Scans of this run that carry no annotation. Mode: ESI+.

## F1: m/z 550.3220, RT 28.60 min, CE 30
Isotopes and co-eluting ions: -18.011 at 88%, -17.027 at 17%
**strong** 65.1339 69.1277 73.6041 111.0061 126.5464 201.5671 205.1912 236.1883

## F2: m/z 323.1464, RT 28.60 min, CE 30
**strong** 283.0332 323.1458

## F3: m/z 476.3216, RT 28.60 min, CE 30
**strong** 74.0964 88.1126 97.0647 113.0586

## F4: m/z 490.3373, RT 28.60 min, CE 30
**strong** 59.0604 88.1122 99.0439 346.0529

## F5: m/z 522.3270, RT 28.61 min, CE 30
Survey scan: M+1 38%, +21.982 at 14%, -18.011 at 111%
**strong** 87.9210 88.1122 97.0650 102.1275 115.0465 342.2120

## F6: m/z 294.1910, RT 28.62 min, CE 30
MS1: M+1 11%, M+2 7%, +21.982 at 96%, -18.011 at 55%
**strong** 60.3778 67.8539 76.3786 99.1048 130.9200

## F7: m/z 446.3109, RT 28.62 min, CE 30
**strong** 59.0489 88.1121 102.1278 161.1720 258.1266 432.8859

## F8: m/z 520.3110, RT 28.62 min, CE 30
**strong** 58.0710 59.0605 83.9704 88.1117 123.0806 158.1720

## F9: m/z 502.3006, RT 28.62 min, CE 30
**strong** 88.1120 108.9567 113.0600 114.1373 369.7318 427.1172

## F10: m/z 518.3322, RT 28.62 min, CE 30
**strong** 59.9957 64.9885 88.1121 99.0435 243.2791

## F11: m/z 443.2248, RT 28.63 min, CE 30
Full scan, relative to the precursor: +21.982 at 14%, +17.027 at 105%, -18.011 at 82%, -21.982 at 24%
**strong** 59.0606 61.5580 78.6584 80.4280 89.3446 92.3969 269.9847 272.5559 280.1204

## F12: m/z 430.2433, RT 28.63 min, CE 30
**strong** 59.5266 66.6145 88.1120 102.1273 103.5580 161.4397

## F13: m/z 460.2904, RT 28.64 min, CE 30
**strong** 74.0964 76.9655 79.0704 88.1121 97.0652

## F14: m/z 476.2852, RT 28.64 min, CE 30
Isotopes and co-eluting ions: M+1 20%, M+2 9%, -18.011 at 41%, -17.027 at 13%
**strong** 59.0604 88.1118 97.0647 111.0963 113.0603 128.0218 218.1591

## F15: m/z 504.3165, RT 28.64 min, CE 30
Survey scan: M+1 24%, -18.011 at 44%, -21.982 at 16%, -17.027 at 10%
**strong** 71.9519 88.1122 123.0788 226.0288 388.7739

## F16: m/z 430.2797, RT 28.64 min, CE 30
**strong** 59.0602 88.1120 112.1258 395.0970

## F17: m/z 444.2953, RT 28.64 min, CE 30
**strong** 53.7800 88.1121 97.0652

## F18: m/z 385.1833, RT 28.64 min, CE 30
**strong** 60.0128 68.0834 88.1122 97.0644 123.0412 326.9182

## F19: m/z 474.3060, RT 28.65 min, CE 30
**strong** 69.9743 88.1120 109.0494 120.8826 138.0202

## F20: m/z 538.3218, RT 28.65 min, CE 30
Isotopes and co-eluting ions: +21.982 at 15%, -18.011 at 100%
**strong** 78.1934 89.4398

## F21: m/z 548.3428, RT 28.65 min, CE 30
**strong** 72.9407 74.0961 88.1122 172.8179 414.2570

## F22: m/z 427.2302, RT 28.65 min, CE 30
**strong** 98.2261 112.1046 142.6600 189.9403 324.4789

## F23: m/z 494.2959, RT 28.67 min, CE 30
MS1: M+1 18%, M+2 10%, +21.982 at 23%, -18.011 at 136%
**strong** 53.0184 69.8942 93.9812 427.1242

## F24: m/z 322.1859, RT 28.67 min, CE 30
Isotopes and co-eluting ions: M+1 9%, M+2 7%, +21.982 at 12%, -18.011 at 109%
**strong** 57.0334 62.4397 253.3608

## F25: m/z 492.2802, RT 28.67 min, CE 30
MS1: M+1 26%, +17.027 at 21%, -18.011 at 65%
**strong** 74.5977 88.1122 91.2823 97.4618 99.0439 108.0594 137.4752

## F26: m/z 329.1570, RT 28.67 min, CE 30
**strong** 65.9981 83.0396 191.8923 226.1100 296.3646 329.1594

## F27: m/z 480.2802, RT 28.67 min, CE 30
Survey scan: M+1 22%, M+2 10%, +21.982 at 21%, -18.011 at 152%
**strong** 88.1114 97.0646 193.1072 281.6675 294.5980

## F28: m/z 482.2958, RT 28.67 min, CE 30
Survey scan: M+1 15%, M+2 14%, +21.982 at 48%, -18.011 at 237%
**strong** 82.0942 201.9286 311.7314 422.1578

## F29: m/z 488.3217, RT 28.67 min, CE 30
**strong** 59.0607 88.1121 123.0798 161.9378 172.8438 237.1174 334.3884

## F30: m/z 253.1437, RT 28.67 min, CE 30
**strong** 53.4108 68.7546 101.1483 112.8148 145.9899 244.4769

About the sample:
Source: Caenorhabditis elegans
Acquired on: Thermo Orbitrap ID-X Tribrid
Method: positive mode lipidomics, C18
Time: day 1 adult
Genotype: wild type
Material: whole worms (day 1 adults)
Medium: NGM plates with OP50, 51 mM NaCl
Sample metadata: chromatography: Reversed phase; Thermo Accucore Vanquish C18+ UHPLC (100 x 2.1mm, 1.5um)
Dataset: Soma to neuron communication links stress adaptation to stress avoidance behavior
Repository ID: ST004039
